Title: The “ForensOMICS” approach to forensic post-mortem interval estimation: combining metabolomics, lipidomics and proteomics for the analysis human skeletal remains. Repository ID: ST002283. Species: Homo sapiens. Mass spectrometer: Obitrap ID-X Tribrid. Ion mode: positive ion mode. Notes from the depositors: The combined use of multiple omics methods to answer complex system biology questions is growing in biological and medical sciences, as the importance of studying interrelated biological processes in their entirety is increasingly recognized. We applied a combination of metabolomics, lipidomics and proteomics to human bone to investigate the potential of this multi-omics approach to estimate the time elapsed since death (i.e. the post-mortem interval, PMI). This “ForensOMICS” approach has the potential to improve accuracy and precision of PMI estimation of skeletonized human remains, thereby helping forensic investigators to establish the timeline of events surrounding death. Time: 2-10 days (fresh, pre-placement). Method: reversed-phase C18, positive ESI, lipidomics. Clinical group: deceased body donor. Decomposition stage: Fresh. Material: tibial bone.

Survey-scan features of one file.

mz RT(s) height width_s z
398.3274 129 1.6e6 5 1
393.2624 129 1.1e6 8 1
732.4477 129 8.5e5 5 1
540.4476 129 8.1e5 7 -
703.4756 129 7.4e5 5 1
584.4734 129 6.9e5 5 -
753.4726 129 6.5e5 7 -
524.3741 130 8.8e5 13 -
864.6250 130 6.9e5 6 -
544.3402 131 1.7e6 5 1
362.3369 131 7.2e5 9 1
424.3433 131 1.1e6 5 1
380.3382 131 1.1e6 9 1
454.3747 132 1.1e6 8 1
526.3953 132 7.0e5 6 -
448.2914 132 1.9e6 4 1
820.5994 132 1.2e6 5 -
403.2336 132 1.0e6 4 1
776.5732 133 1.5e6 7 1
796.4726 133 9.1e5 5 1
1168.8499 133 8.7e5 8 1
834.6147 133 7.6e5 17 -
1052.7662 133 7.3e5 6 -
1125.8269 133 7.1e5 4 1
422.2911 133 6.6e5 7 1
973.9674 134 8.0e5 2 1
943.9165 134 7.1e5 3 -
687.7260 135 2.6e6 3 1
765.7419 135 8.1e5 4 1
482.3249 135 7.4e5 6 1
546.4005 136 3.1e6 5 1
688.5207 136 2.3e6 6 1
732.5472 136 1.8e6 6 1
752.4463 136 1.6e6 5 1
708.4204 136 2.2e6 7 -
502.3747 138 1.9e6 6 1
709.4221 138 1.1e6 5 -
642.1122 138 8.8e5 6 -
644.4946 139 2.6e6 8 1
418.3536 139 8.2e5 5 -
458.3486 139 1.7e6 5 1
395.2776 139 1.0e6 6 1
612.4268 139 9.2e5 6 1
598.4203 139 7.8e5 7 -
627.1023 140 8.1e5 8 3
909.6222 140 7.5e5 7 2
502.3172 141 2.4e6 4 1
507.2721 141 9.8e5 4 1
612.7613 141 8.5e5 8 3
600.4684 141 3.1e6 7 1
843.5835 141 2.1e6 8 2
865.5964 141 2.0e6 4 2
790.5887 141 1.5e6 10 1
583.4105 141 1.5e6 7 -
568.7350 141 1.5e6 5 3
887.6093 141 1.3e6 6 2
597.7515 141 1.3e6 7 3
669.3495 141 9.7e5 3 -
625.3232 141 9.1e5 4 -
845.0887 141 6.8e5 3 -
1097.7974 141 6.8e5 9 -
583.7452 142 7.2e5 7 -
414.3225 142 6.8e5 7 -
583.0760 143 1.6e6 6 1
666.4340 143 1.1e6 5 1
980.6220 143 6.9e5 4 -
991.6721 144 3.1e6 4 1
821.5705 144 3.0e6 9 2
746.5628 144 1.9e6 9 1
553.7255 144 1.8e6 6 3
568.4006 144 1.5e6 9 -
844.5869 144 1.2e6 4 -
1013.6539 144 1.1e6 3 1
478.3303 144 1.0e6 5 -
580.2925 144 8.5e5 7 -
515.3139 144 7.6e5 2 -
499.4707 144 8.7e5 4 -
539.0499 145 2.0e6 6 -
539.7188 145 9.7e5 6 -
526.3143 145 6.9e5 6 -
399.3589 146 1.3e6 5 1
1017.6874 146 1.3e6 5 1
607.7641 146 6.9e5 8 -
702.5369 147 2.6e6 12 1
402.3585 147 2.3e6 4 1
524.7091 147 2.1e6 4 3
539.3845 147 2.0e6 8 -
496.4210 147 2.0e6 2 1
352.3216 147 2.0e6 6 -
880.1135 147 1.5e6 4 -
510.0339 147 1.4e6 2 -
771.0516 147 1.0e6 7 -
616.9598 147 8.1e5 4 -
473.3455 147 7.7e5 3 -
376.3195 147 7.5e5 5 -
552.3520 147 7.4e5 4 -
731.9604 147 7.1e5 2 -
491.8767 147 6.8e5 4 -
628.4993 147 6.7e5 8 -
1080.7971 147 1.3e6 4 -
581.2968 147 1.0e6 4 -
808.5694 149 3.1e6 7 1
454.2936 149 2.0e6 5 1
509.6991 149 1.5e6 4 -
1168.8500 149 1.4e6 4 1
615.4873 149 1.3e6 9 -
548.3711 149 1.2e6 7 1
1096.7924 149 1.0e6 5 -
880.6136 149 9.8e5 7 -
537.2709 149 9.5e5 3 -
1140.8178 149 9.2e5 3 1
1184.8431 149 9.1e5 6 1
924.6399 149 7.3e5 7 1
360.3631 149 1.1e6 4 1
356.3529 149 6.6e5 7 -
433.2956 151 8.0e5 14 1
424.3642 152 3.3e6 8 -
480.3092 152 2.5e6 6 1
560.3467 152 2.4e6 2 1
452.3955 152 1.7e6 2 -
408.3691 152 1.4e6 8 -
466.4109 152 1.3e6 2 -
621.7705 152 1.3e6 2 -
727.0253 152 1.2e6 2 -
1037.7748 152 1.2e6 3 1
650.4395 152 1.2e6 7 -
537.2708 152 1.1e6 3 -
832.6353 152 9.4e5 4 -
448.3642 152 9.1e5 6 -
422.3850 152 8.9e5 2 -
949.7228 152 8.7e5 3 1
760.5781 152 7.6e5 3 -
775.4838 152 7.5e5 3 -
435.3110 152 7.4e5 9 -
354.4103 152 6.6e5 7 -
516.3207 153 2.0e6 8 -
519.0429 154 1.1e6 12 -
363.3111 155 1.3e6 7 -
380.3380 155 1.1e6 7 -
420.3326 155 1.0e6 6 -
688.4843 156 8.5e5 3 -
537.6770 156 6.6e5 7 -
504.3431 156 8.2e5 5 1
417.3008 157 1.3e6 9 -
666.1313 157 1.2e6 5 -
1184.8441 159 1.9e6 5 1
636.4464 159 1.7e6 7 3
967.6641 159 9.0e5 6 2
665.7971 159 8.6e5 5 -
438.3796 159 3.5e6 10 1
457.2932 159 2.7e6 8 1
518.3693 159 2.6e6 4 1
621.7707 159 2.4e6 8 1
472.2946 159 2.3e6 3 -
364.3427 159 2.0e6 4 -
496.3639 159 1.7e6 10 -
523.3248 159 1.6e6 3 1
651.1215 159 1.4e6 7 3
422.3850 159 1.4e6 2 -
624.9574 159 1.3e6 6 2
945.6517 159 1.2e6 3 2
466.4108 159 1.2e6 5 -
666.4672 159 1.1e6 5 -
530.3583 159 1.1e6 5 1
672.5262 159 1.1e6 3 1
582.2073 159 9.8e5 5 -
924.6413 159 9.7e5 6 -
687.4807 159 9.2e5 9 -
628.4999 159 7.8e5 9 -
861.6693 159 7.1e5 11 -
540.4107 159 6.9e5 2 -
990.1792 159 6.8e5 6 -
510.4369 159 6.5e5 6 -
464.3143 160 9.5e5 6 -
361.3148 161 1.8e6 5 -
445.2652 161 1.2e6 6 -
1140.8183 162 2.5e6 7 1
607.0953 162 2.4e6 8 -
622.1052 162 1.8e6 7 3
923.6376 162 1.5e6 8 2
607.7641 162 1.1e6 11 -
516.3900 162 9.4e5 9 -
428.3741 164 2.9e6 6 1
607.4297 164 1.9e6 9 -
593.0887 164 1.6e6 8 -
879.6118 165 3.5e6 9 2
592.4198 165 3.2e6 8 -
901.6250 165 2.2e6 9 2
558.4166 165 2.1e6 8 -
584.4738 165 1.5e6 3 1
394.3535 165 1.2e6 22 -
859.1038 165 1.2e6 7 -
455.3935 165 1.1e6 6 -
554.4629 165 6.7e5 2 -
454.3899 166 3.2e6 6 -
592.7543 166 2.4e6 8 -
608.3241 166 9.5e5 5 -
506.3602 166 7.7e5 5 -
536.4036 167 1.6e6 6 -
377.3270 167 1.3e6 6 -
